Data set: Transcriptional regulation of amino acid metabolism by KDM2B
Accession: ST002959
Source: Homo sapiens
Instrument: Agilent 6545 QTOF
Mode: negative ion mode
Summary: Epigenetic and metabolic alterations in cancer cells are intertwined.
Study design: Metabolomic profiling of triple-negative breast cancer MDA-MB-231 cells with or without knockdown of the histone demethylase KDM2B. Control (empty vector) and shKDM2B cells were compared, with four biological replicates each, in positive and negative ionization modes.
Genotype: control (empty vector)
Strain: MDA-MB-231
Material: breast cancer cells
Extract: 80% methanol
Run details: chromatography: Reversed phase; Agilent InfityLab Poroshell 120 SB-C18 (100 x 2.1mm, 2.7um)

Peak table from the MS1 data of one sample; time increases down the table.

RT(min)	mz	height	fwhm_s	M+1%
12.51	477.0379	8.5e4	93	-
12.52	371.0149	1.1e5	7	-
12.52	253.0102	4.5e4	10	-
12.52	276.1814	3.7e4	4	-
12.53	453.0164	1.9e5	8	13
12.53	281.1430	8.6e4	8	15
12.54	351.1569	8.7e4	4	22
12.54	186.9979	5.8e4	13	-
12.54	305.1506	5.1e4	3	-
12.54	228.9898	4.1e4	10	-
12.54	163.0387	4.0e4	4	-
12.55	269.1394	7.5e4	7	20
12.56	199.1332	1.4e5	6	12
12.57	399.0259	1.0e5	5	-
12.57	297.1347	4.8e4	5	-
12.59	379.0011	1.9e5	74	-
12.59	360.9943	1.3e5	6	-
12.60	289.0084	9.8e4	42	-
12.61	279.0062	7.3e4	7	-
12.62	321.0571	1.3e5	14	-
12.62	403.0019	1.3e5	24	-
12.62	332.9984	1.1e5	73	-
12.62	399.0090	1.1e5	12	-
12.62	273.1349	5.3e4	2	-
12.63	338.9887	1.8e5	12	10
12.63	353.0041	1.6e5	141	-
12.63	288.9917	9.8e4	17	-
12.63	512.2695	6.2e4	7	32
12.63	311.1325	5.9e4	9	-
12.63	229.0087	4.1e4	6	-
12.63	549.0381	3.7e4	5	-
12.64	312.9910	8.2e4	66	-
12.64	464.1869	7.2e4	5	20
12.64	489.0375	6.0e4	27	19
12.64	161.0445	5.3e4	6	-
12.64	286.2021	4.3e4	5	-
12.65	393.0180	9.8e4	90	-
12.65	871.4962	7.2e4	4	56
12.65	160.9756	5.4e4	27	-
12.65	347.2437	5.1e4	5	-
12.65	273.1711	4.0e4	11	-
12.66	201.1126	5.7e4	5	-
12.68	389.0052	1.4e5	155	-
12.68	367.0197	1.3e5	87	-
12.68	344.9795	1.2e5	8	-
12.68	370.9947	1.1e5	5	-
12.68	551.0164	4.5e4	29	-
12.68	253.0101	3.7e4	6	-
12.69	369.0349	1.4e5	26	-
12.69	385.0114	1.4e5	148	-
12.69	413.0049	1.1e5	143	-
12.69	259.1551	7.8e4	5	-
12.69	349.0110	7.5e4	53	-
12.69	509.0435	5.7e4	12	-
12.69	549.0018	3.8e4	12	-
12.70	331.0467	7.0e4	21	-
12.70	293.0033	4.7e4	10	-
12.71	201.1491	7.9e4	4	-
12.71	206.0496	5.9e4	19	-
12.72	403.2342	3.7e4	4	-
12.73	299.1865	5.3e4	7	-
12.73	555.0289	5.1e4	48	-
12.73	565.0325	4.0e4	52	-
12.75	272.1866	9.8e4	4	-
12.75	303.1817	5.8e4	4	-
12.76	493.0131	8.1e4	16	-
12.76	533.0066	5.7e4	23	-
12.77	863.4325	5.0e4	4	60
12.77	573.0196	4.5e4	5	-
12.78	298.9936	1.3e5	11	-
12.78	209.1539	1.0e5	4	17
12.78	331.0011	9.0e4	15	-
12.78	201.0220	4.5e4	18	-
12.78	287.1864	3.8e4	3	-
12.79	325.0092	1.3e5	87	-
12.79	365.0046	1.0e5	65	-
12.79	499.0037	8.6e4	60	-
12.79	419.0327	2.2e5	139	-
12.79	406.9957	1.1e5	127	-
12.79	339.0069	1.1e5	15	-
12.79	279.0061	7.9e4	4	-
12.80	244.0017	4.8e4	8	-
12.80	228.9897	4.4e4	13	-
12.80	573.0584	4.4e4	6	-
12.80	506.1792	4.1e4	10	-
12.80	271.1915	3.7e4	10	-
12.82	285.1706	5.2e4	5	-
12.83	199.0162	5.7e4	7	-
12.84	327.0068	7.3e4	5	-
12.85	297.1470	8.9e4	6	18
12.86	331.0009	6.8e4	6	-
12.86	253.0102	3.9e4	9	-
12.87	440.9986	2.1e5	108	-
12.87	356.9985	1.5e5	58	-
12.87	340.1532	6.0e4	5	-
12.87	565.0315	5.4e4	6	-
12.87	498.1713	5.3e4	4	-
12.87	399.2022	5.1e4	4	-
12.87	162.9814	5.0e4	8	-
12.87	605.0261	4.2e4	46	-
